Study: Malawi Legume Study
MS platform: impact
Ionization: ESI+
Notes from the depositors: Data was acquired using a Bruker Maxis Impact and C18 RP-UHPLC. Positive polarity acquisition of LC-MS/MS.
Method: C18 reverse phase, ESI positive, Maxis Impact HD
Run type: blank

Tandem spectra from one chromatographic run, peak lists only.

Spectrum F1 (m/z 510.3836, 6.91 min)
{"msms": [[370.356, 15], [369.352, 60], [299.273, 5], [257.219, 5], [215.178, 6], [203.183, 6], [175.146, 5], [161.132, 8], [142.027, 100], [141.975, 6]]}

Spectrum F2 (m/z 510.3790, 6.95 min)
{"msms": [[432.264, 5], [371.358, 5], [370.354, 14], [369.351, 54], [162.132, 7], [161.130, 6], [143.030, 8], [142.027, 100], [119.085, 8], [83.088, 6]]}

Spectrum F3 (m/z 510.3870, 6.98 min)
{"msms": [[370.356, 14], [369.351, 44], [243.209, 6], [161.134, 14], [147.115, 6], [143.027, 7], [142.025, 100], [137.137, 5], [135.113, 7], [133.100, 5]]}

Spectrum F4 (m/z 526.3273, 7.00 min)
{"msms": [[524.375, 17], [421.266, 17], [342.309, 13], [341.900, 10], [341.305, 100], [339.286, 19], [173.020, 9], [155.011, 13], [106.048, 9], [81.071, 8]]}

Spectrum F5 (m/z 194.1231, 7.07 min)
{"msms": [[152.945, 21], [136.051, 22], [135.043, 100], [131.000, 18], [107.966, 28], [83.024, 21]]}

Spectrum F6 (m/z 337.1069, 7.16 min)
{"msms": [[337.104, 100], [299.061, 9], [282.906, 9], [223.092, 5], [216.118, 12], [204.973, 9], [159.008, 7]]}

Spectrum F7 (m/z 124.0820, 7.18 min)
{"msms": [[108.048, 100], [84.954, 87]]}

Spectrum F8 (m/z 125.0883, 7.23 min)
{"msms": [[115.962, 73], [102.945, 86], [84.959, 100]]}

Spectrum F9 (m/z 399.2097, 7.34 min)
{"msms": [[399.210, 100], [368.011, 10], [367.766, 8], [341.216, 10], [314.831, 8], [312.291, 7], [266.168, 8], [199.070, 10], [128.953, 9], [80.949, 9]]}

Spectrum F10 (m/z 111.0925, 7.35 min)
{"msms": [[107.015, 61], [106.015, 100], [105.017, 28], [98.007, 38], [97.010, 67], [96.011, 39], [89.007, 70], [88.007, 57]]}

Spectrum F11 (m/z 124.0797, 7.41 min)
{"msms": [[116.971, 100], [105.045, 64], [83.059, 55]]}

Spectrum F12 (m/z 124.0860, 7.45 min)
{"msms": [[124.086, 100], [107.061, 13]]}

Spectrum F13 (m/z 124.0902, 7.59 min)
{"msms": [[74.937, 100]]}

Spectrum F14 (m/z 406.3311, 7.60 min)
{"msms": [[406.327, 100], [384.060, 10], [356.245, 10], [302.945, 8], [282.973, 7], [198.883, 11], [186.080, 7], [184.073, 9], [181.053, 8], [95.083, 7]]}

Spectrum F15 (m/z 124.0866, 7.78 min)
{"msms": [[124.087, 100], [83.060, 2]]}

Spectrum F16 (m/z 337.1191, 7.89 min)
{"msms": [[328.056, 46], [294.916, 46], [290.263, 59], [288.355, 71], [224.041, 56], [181.125, 56], [135.004, 49], [105.069, 49], [86.096, 80], [83.086, 100]]}

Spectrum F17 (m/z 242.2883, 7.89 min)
{"msms": [[226.181, 100], [221.005, 66], [202.895, 82], [197.981, 68], [184.887, 58], [125.034, 74], [85.102, 63]]}

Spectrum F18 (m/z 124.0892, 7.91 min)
{"msms": [[124.086, 100], [116.972, 2], [107.060, 5], [83.062, 3]]}

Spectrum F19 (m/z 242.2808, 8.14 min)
{"msms": [[242.284, 100], [219.951, 5], [210.880, 5], [182.886, 7]]}

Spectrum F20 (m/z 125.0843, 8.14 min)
{"msms": [[125.080, 100], [116.971, 75], [115.960, 12], [84.043, 19]]}

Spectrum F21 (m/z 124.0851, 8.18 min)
{"msms": [[124.087, 100], [124.040, 3], [123.092, 15]]}

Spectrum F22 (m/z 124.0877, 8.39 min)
{"msms": [[124.087, 100], [116.972, 7], [84.057, 2], [84.043, 2], [83.060, 2]]}

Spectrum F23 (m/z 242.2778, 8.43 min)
{"msms": [[240.271, 38], [213.967, 43], [210.056, 32], [184.887, 68], [141.163, 48], [107.950, 40], [90.980, 37], [85.101, 100]]}

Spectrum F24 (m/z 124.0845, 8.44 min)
{"msms": [[124.087, 100], [116.971, 2], [115.963, 1], [107.058, 1], [92.935, 1]]}

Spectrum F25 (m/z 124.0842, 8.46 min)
{"msms": [[124.087, 100], [116.972, 2], [115.967, 2], [107.056, 1], [106.057, 1], [96.056, 1], [83.061, 1]]}

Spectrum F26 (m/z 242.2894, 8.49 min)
{"msms": [[233.904, 42], [184.888, 100], [184.857, 29], [165.898, 29], [99.117, 27], [90.972, 42], [85.104, 42]]}

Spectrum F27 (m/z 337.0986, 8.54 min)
{"msms": [[323.164, 74], [311.117, 58], [269.860, 68], [267.289, 95], [254.061, 55], [249.011, 55], [190.905, 100], [165.129, 71], [135.114, 87], [128.105, 63]]}

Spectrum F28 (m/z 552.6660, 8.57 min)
{"msms": [[550.869, 7], [550.625, 100], [507.611, 7], [505.235, 6], [304.817, 6], [299.354, 7], [298.350, 21], [296.270, 8], [199.971, 6], [184.889, 8]]}

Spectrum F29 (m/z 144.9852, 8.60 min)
{"msms": [[133.960, 3], [131.962, 10], [123.964, 6], [122.966, 4], [122.044, 3], [121.966, 100], [121.940, 6], [104.043, 4], [103.946, 3], [102.957, 3]]}

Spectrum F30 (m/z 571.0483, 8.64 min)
{"msms": [[571.053, 100], [569.479, 18], [568.571, 55], [547.494, 17], [354.798, 17], [300.295, 34], [283.291, 17], [270.277, 25], [262.862, 15], [184.888, 22]]}

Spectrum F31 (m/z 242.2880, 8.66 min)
{"msms": [[198.955, 25], [187.057, 22], [184.888, 100], [173.105, 27]]}

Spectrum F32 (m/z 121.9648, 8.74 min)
{"msms": [[121.966, 100], [113.964, 12], [98.949, 7]]}

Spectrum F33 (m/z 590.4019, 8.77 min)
{"msms": [[590.404, 38], [588.556, 54], [587.543, 100], [532.542, 14], [354.991, 12], [352.799, 29], [226.949, 16], [204.088, 16], [184.892, 16], [138.052, 14]]}

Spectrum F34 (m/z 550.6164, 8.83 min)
{"msms": [[486.709, 29], [380.819, 30], [346.786, 28], [298.343, 100], [211.030, 28], [185.989, 33], [184.885, 40], [141.050, 28], [128.954, 30], [87.047, 30]]}

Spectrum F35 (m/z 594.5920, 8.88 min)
{"msms": [[591.407, 16], [591.062, 19], [577.579, 30], [576.572, 100], [388.854, 15], [310.314, 13], [264.267, 79], [236.237, 21], [190.904, 20], [184.885, 15]]}

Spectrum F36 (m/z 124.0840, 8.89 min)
{"msms": [[124.087, 100], [116.972, 1], [115.964, 1], [107.059, 1], [101.947, 1], [83.061, 1], [82.881, 1]]}

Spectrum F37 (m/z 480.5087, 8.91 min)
{"msms": [[368.788, 69], [298.016, 56], [276.918, 59], [256.258, 77], [232.070, 62], [231.116, 74], [210.957, 100], [169.036, 87], [90.974, 67], [80.948, 92]]}

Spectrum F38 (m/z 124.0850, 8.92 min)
{"msms": [[124.086, 100], [120.026, 1], [107.062, 1]]}

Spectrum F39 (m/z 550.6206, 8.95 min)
{"msms": [[550.628, 100], [547.501, 5], [384.726, 5], [372.669, 5], [226.954, 9], [216.922, 8], [211.027, 5], [190.910, 8], [184.890, 8], [150.192, 9]]}

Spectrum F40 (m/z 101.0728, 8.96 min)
{"msms": [[101.071, 100], [99.006, 6], [98.009, 6]]}

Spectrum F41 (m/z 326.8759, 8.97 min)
{"msms": [[302.182, 9], [283.162, 11], [233.901, 12], [230.874, 8], [190.899, 8], [158.964, 71], [133.984, 16], [108.991, 8], [95.013, 7], [90.976, 100]]}

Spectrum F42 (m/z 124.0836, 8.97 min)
{"msms": [[124.087, 100], [116.966, 1], [115.960, 1], [84.042, 1], [83.061, 5]]}

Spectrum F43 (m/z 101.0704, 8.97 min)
{"msms": [[101.071, 100], [98.007, 12]]}

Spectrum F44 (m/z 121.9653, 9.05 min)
{"msms": [[121.967, 100], [94.063, 5], [93.061, 8], [82.064, 5]]}

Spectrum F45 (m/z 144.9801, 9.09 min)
{"msms": [[144.982, 28], [131.961, 12], [123.966, 5], [121.966, 100], [98.953, 3]]}

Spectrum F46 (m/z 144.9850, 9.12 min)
{"msms": [[144.982, 17], [131.966, 11], [123.965, 6], [121.966, 100]]}

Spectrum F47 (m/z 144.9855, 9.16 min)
{"msms": [[131.961, 12], [129.971, 2], [121.966, 100], [85.041, 3]]}

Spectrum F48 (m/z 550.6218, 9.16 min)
{"msms": [[550.629, 100], [547.519, 4], [547.387, 7], [350.976, 5], [298.358, 9], [296.230, 5], [198.964, 5], [184.888, 8], [175.115, 4], [166.896, 4]]}

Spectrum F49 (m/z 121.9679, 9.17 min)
{"msms": [[121.967, 100], [94.063, 14]]}

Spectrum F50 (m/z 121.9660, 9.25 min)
{"msms": [[121.967, 100], [103.952, 6]]}

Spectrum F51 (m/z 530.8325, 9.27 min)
{"msms": [[481.967, 8], [284.809, 9], [226.950, 100], [226.924, 11], [218.910, 8], [191.918, 10], [190.903, 10], [158.965, 23], [91.981, 6], [90.976, 28]]}

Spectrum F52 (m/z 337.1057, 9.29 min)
{"msms": [[337.104, 100], [335.219, 14], [334.415, 5], [296.292, 5], [278.982, 5], [226.952, 4], [218.043, 4], [200.956, 4], [200.916, 5], [184.889, 9]]}

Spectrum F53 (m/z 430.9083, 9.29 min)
{"msms": [[429.279, 13], [428.296, 13], [428.266, 10], [381.002, 11], [362.906, 13], [337.337, 10], [320.873, 11], [226.947, 100], [158.965, 40], [90.975, 12]]}

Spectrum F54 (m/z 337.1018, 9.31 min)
{"msms": [[337.106, 100], [335.218, 8], [321.307, 7], [266.828, 5], [254.936, 5], [200.955, 5], [190.975, 5], [190.905, 11], [152.009, 5], [81.034, 5]]}

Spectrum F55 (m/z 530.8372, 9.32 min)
{"msms": [[362.946, 10], [326.879, 8], [296.877, 8], [284.837, 8], [226.950, 100], [185.887, 8], [184.891, 8], [158.964, 34], [101.071, 8], [90.975, 11]]}

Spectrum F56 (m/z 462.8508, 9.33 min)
{"msms": [[460.343, 16], [424.868, 12], [392.775, 10], [326.876, 13], [290.131, 17], [227.952, 11], [226.948, 100], [158.965, 69], [106.964, 11], [90.977, 64]]}

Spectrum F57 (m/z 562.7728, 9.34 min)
{"msms": [[559.516, 34], [326.878, 25], [311.314, 16], [310.311, 35], [284.814, 11], [264.964, 12], [226.952, 100], [158.965, 86], [90.977, 52], [80.947, 11]]}

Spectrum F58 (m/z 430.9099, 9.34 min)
{"msms": [[429.319, 12], [429.255, 10], [229.001, 8], [226.952, 100], [184.888, 29], [159.929, 8], [158.963, 23], [109.100, 8], [90.977, 22], [89.042, 11]]}

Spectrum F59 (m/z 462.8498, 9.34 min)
{"msms": [[461.254, 9], [321.251, 8], [294.947, 10], [227.960, 10], [226.949, 90], [158.963, 76], [133.030, 7], [131.988, 9], [90.977, 100], [90.949, 8]]}

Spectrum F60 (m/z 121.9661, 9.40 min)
{"msms": [[121.966, 100], [91.965, 5], [81.046, 5]]}

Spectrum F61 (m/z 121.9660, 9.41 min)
{"msms": [[122.074, 18], [122.060, 10], [121.965, 100], [121.104, 8], [120.963, 11]]}

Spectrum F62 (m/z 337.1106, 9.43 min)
{"msms": [[337.106, 100], [300.140, 7], [203.038, 9], [201.950, 7], [200.956, 10], [200.933, 8], [176.107, 11], [158.967, 9], [135.002, 22], [128.102, 9]]}

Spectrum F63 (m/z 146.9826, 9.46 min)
{"msms": [[146.981, 20], [133.961, 18], [132.963, 3], [123.963, 100], [122.972, 4]]}

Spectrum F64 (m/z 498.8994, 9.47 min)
{"msms": [[362.887, 11], [332.980, 11], [320.870, 14], [284.808, 13], [252.878, 10], [226.953, 100], [184.885, 10], [160.913, 10], [158.965, 14], [90.978, 41]]}

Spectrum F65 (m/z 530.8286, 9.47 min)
{"msms": [[428.139, 5], [326.948, 7], [296.941, 6], [294.939, 5], [226.949, 100], [195.967, 6], [190.902, 11], [184.888, 9], [158.965, 26], [90.976, 23]]}

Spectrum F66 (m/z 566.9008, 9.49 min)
{"msms": [[565.381, 13], [550.557, 15], [362.928, 27], [352.804, 12], [311.315, 14], [310.311, 12], [300.292, 19], [226.950, 100], [184.891, 13], [158.964, 46]]}

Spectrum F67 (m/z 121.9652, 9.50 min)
{"msms": [[121.964, 100], [100.944, 8], [80.937, 5]]}

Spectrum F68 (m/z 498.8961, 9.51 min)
{"msms": [[497.359, 9], [428.821, 9], [362.923, 16], [256.978, 13], [226.953, 100], [158.965, 39], [156.988, 12], [135.002, 9], [123.037, 9], [90.976, 30]]}

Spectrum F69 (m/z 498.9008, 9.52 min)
{"msms": [[497.310, 9], [496.330, 8], [362.924, 14], [226.951, 100], [226.893, 8], [184.889, 18], [159.972, 12], [158.965, 35], [90.976, 26], [85.998, 8]]}

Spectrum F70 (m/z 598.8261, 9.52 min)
{"msms": [[578.581, 11], [420.787, 12], [362.930, 37], [294.939, 24], [284.813, 14], [226.952, 100], [188.018, 13], [184.888, 18], [158.965, 24], [90.976, 25]]}

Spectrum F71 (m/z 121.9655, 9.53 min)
{"msms": [[121.965, 100], [103.954, 4], [95.061, 4]]}

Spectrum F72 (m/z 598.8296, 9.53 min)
{"msms": [[517.983, 8], [430.927, 12], [395.175, 8], [392.951, 9], [362.920, 21], [294.939, 24], [227.956, 10], [226.951, 100], [184.891, 14], [158.967, 41]]}

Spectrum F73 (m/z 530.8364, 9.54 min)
{"msms": [[529.267, 5], [491.034, 4], [375.321, 4], [227.951, 8], [226.952, 100], [208.907, 5], [190.896, 6], [158.965, 31], [120.985, 7], [90.978, 11]]}

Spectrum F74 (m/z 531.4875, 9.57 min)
{"msms": [[531.488, 19], [394.901, 2], [362.928, 3], [256.963, 3], [230.981, 2], [228.947, 3], [227.950, 4], [226.950, 100], [158.967, 12], [90.978, 6]]}

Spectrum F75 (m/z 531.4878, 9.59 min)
{"msms": [[531.488, 100], [473.732, 4], [362.932, 7], [258.913, 4], [227.950, 5], [226.951, 84], [200.952, 4], [184.886, 4], [158.964, 20], [90.976, 22]]}

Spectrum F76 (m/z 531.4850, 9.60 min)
{"msms": [[531.486, 99], [529.550, 4], [362.919, 4], [326.042, 2], [227.960, 3], [226.950, 100], [224.967, 4], [184.887, 4], [158.965, 15], [90.976, 14]]}

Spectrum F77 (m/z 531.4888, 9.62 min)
{"msms": [[531.490, 71], [487.851, 5], [441.809, 4], [362.933, 6], [326.880, 4], [227.958, 3], [226.951, 100], [184.887, 8], [158.963, 27], [90.978, 25]]}

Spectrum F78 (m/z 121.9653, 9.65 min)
{"msms": [[121.966, 100], [109.518, 5]]}

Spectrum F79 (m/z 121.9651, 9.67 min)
{"msms": [[121.967, 100], [105.070, 4]]}

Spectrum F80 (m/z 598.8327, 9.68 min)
{"msms": [[528.998, 7], [430.924, 10], [430.876, 7], [362.926, 20], [325.030, 11], [294.939, 10], [256.970, 7], [226.949, 100], [158.962, 37], [90.977, 16]]}

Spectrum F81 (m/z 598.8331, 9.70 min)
{"msms": [[596.600, 11], [430.921, 24], [379.145, 9], [362.925, 69], [304.978, 8], [294.941, 14], [226.951, 100], [191.062, 9], [158.964, 53], [90.974, 33]]}

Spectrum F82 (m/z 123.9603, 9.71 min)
{"msms": [[123.964, 100], [105.946, 17], [83.063, 29], [83.027, 15]]}

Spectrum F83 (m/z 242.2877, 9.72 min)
{"msms": [[242.285, 100], [197.969, 3], [196.975, 3], [185.086, 4], [182.896, 2], [176.069, 3], [174.917, 2], [172.984, 5], [107.967, 15], [90.983, 4]]}

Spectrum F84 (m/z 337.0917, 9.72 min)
{"msms": [[267.125, 65], [253.063, 44], [249.179, 56], [247.032, 46], [237.117, 42], [203.058, 100], [190.898, 72], [187.002, 67], [184.886, 63], [149.101, 44]]}

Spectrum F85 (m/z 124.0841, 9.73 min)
{"msms": [[124.086, 100], [118.910, 1], [116.975, 1], [84.057, 1], [83.061, 6]]}

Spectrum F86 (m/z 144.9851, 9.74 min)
{"msms": [[144.982, 26], [131.962, 14], [123.965, 4], [122.971, 3], [121.966, 100]]}

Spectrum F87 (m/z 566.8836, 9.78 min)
{"msms": [[431.917, 12], [430.904, 39], [362.925, 40], [295.895, 14], [294.937, 31], [282.272, 24], [226.950, 100], [159.972, 12], [158.963, 37], [90.978, 35]]}

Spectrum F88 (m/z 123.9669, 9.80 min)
{"msms": [[105.041, 35], [103.898, 52], [83.061, 100]]}

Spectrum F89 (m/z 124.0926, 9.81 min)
{"msms": [[114.854, 17], [107.060, 62], [83.062, 100]]}

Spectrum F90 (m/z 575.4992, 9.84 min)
{"msms": [[575.505, 100], [573.372, 35], [535.004, 10], [454.012, 15], [447.088, 13], [336.926, 18], [226.949, 18], [216.924, 12], [200.949, 17], [90.976, 11]]}

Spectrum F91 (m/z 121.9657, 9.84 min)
{"msms": [[121.965, 100], [116.972, 3], [87.925, 5]]}

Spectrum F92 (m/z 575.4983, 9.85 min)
{"msms": [[575.505, 100], [573.343, 12], [527.358, 12], [477.963, 11], [336.926, 26], [333.276, 12], [270.983, 12], [226.948, 24], [200.952, 34], [90.977, 14]]}

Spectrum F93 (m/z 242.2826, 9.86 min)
{"msms": [[242.281, 100], [210.876, 3], [135.992, 3], [107.968, 12], [106.949, 4], [90.975, 3], [85.101, 5]]}

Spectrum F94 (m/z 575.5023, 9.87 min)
{"msms": [[575.501, 100], [573.306, 9], [572.562, 9], [436.799, 10], [336.929, 20], [270.975, 12], [226.951, 27], [200.951, 32], [158.959, 11], [90.974, 14]]}

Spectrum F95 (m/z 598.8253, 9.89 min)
{"msms": [[596.602, 7], [434.982, 7], [430.911, 17], [363.936, 7], [362.930, 16], [294.937, 22], [226.953, 100], [205.049, 7], [158.966, 23], [90.978, 21]]}

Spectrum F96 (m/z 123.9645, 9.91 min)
{"msms": [[123.966, 100], [107.060, 25], [83.059, 12]]}

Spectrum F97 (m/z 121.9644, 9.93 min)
{"msms": [[122.101, 14], [122.080, 6], [121.965, 100], [121.083, 10]]}

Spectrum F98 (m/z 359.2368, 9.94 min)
{"msms": [[357.275, 100], [357.185, 42], [231.105, 75], [226.946, 80], [190.905, 44], [189.061, 44], [165.943, 73], [162.993, 40], [158.966, 73], [90.956, 40]]}

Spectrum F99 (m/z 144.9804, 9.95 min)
{"msms": [[144.983, 35], [131.961, 10], [123.962, 7], [122.968, 4], [121.966, 100]]}

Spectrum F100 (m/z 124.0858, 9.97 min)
{"msms": [[124.087, 100], [108.080, 1], [84.056, 1], [83.062, 2]]}

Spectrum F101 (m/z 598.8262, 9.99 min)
{"msms": [[430.917, 7], [362.926, 60], [294.933, 18], [253.151, 7], [227.959, 8], [226.952, 100], [200.958, 10], [190.968, 12], [158.965, 45], [90.976, 31]]}

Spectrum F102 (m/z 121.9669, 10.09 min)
{"msms": [[121.966, 100], [98.941, 7], [83.061, 8]]}

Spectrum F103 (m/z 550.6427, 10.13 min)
{"msms": [[548.589, 23], [415.016, 23], [350.818, 25], [345.237, 22], [299.357, 42], [298.347, 49], [243.940, 24], [226.951, 30], [216.922, 27], [158.962, 100]]}

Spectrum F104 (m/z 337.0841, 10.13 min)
{"msms": [[335.210, 57], [312.206, 38], [295.169, 40], [254.982, 38], [203.003, 47], [184.979, 40], [170.965, 87], [135.004, 47], [132.987, 100], [108.985, 36]]}

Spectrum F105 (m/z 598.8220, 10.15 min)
{"msms": [[595.392, 6], [432.927, 6], [430.906, 17], [362.927, 88], [362.889, 9], [272.969, 6], [227.956, 9], [226.949, 100], [158.965, 59], [90.976, 30]]}

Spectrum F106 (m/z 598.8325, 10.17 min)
{"msms": [[533.036, 10], [430.915, 15], [362.927, 47], [324.913, 8], [294.945, 18], [226.953, 100], [179.118, 8], [159.971, 7], [158.964, 48], [90.976, 12]]}

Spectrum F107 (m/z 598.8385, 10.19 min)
{"msms": [[596.384, 8], [430.916, 18], [362.930, 33], [329.249, 6], [294.945, 11], [227.948, 10], [226.952, 100], [200.947, 9], [158.964, 28], [90.977, 21]]}

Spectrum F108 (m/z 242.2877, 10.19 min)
{"msms": [[202.101, 21], [201.108, 24], [182.071, 21], [175.033, 40], [107.969, 100], [90.976, 29], [87.975, 20], [85.101, 80]]}

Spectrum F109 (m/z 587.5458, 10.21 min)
{"msms": [[587.549, 100], [585.915, 13], [444.106, 14], [420.870, 12], [352.907, 28], [294.933, 14], [226.957, 18], [216.923, 25], [140.077, 11], [90.978, 13]]}

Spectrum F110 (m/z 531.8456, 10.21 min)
{"msms": [[529.393, 5], [397.976, 3], [362.936, 5], [328.888, 3], [259.123, 3], [227.952, 5], [226.951, 100], [226.906, 4], [158.965, 42], [90.976, 37]]}

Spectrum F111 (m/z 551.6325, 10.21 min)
{"msms": [[551.632, 100], [481.211, 7], [415.015, 5], [298.355, 15], [298.328, 10], [285.170, 6], [276.051, 5], [245.221, 5], [180.988, 5], [158.962, 6]]}

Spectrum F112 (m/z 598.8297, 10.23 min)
{"msms": [[430.907, 18], [396.924, 6], [362.923, 44], [294.938, 11], [226.951, 100], [226.911, 9], [200.952, 13], [195.982, 6], [158.966, 42], [90.978, 36]]}

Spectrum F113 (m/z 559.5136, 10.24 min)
{"msms": [[559.518, 100], [352.892, 9], [326.871, 7], [284.918, 7], [247.091, 8], [226.952, 55], [218.921, 9], [158.963, 27], [90.977, 13], [90.962, 7]]}

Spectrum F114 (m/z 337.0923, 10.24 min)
{"msms": [[251.127, 52], [213.116, 36], [200.949, 36], [198.191, 66], [181.081, 38], [135.003, 100]]}

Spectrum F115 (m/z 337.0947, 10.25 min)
{"msms": [[335.222, 100], [271.085, 40], [270.076, 38], [269.039, 62], [266.981, 48], [260.027, 94], [229.236, 76], [175.037, 64], [132.985, 86], [90.977, 40]]}

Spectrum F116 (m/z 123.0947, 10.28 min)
{"msms": [[123.091, 100], [83.066, 20]]}

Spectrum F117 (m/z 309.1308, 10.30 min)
{"msms": [[309.130, 100], [307.283, 11], [285.048, 6], [249.171, 5], [242.923, 11], [238.939, 4], [184.889, 5], [182.112, 4], [172.974, 5], [90.961, 8]]}

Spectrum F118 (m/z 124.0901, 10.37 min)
{"msms": [[124.087, 100], [115.966, 2], [82.930, 1]]}
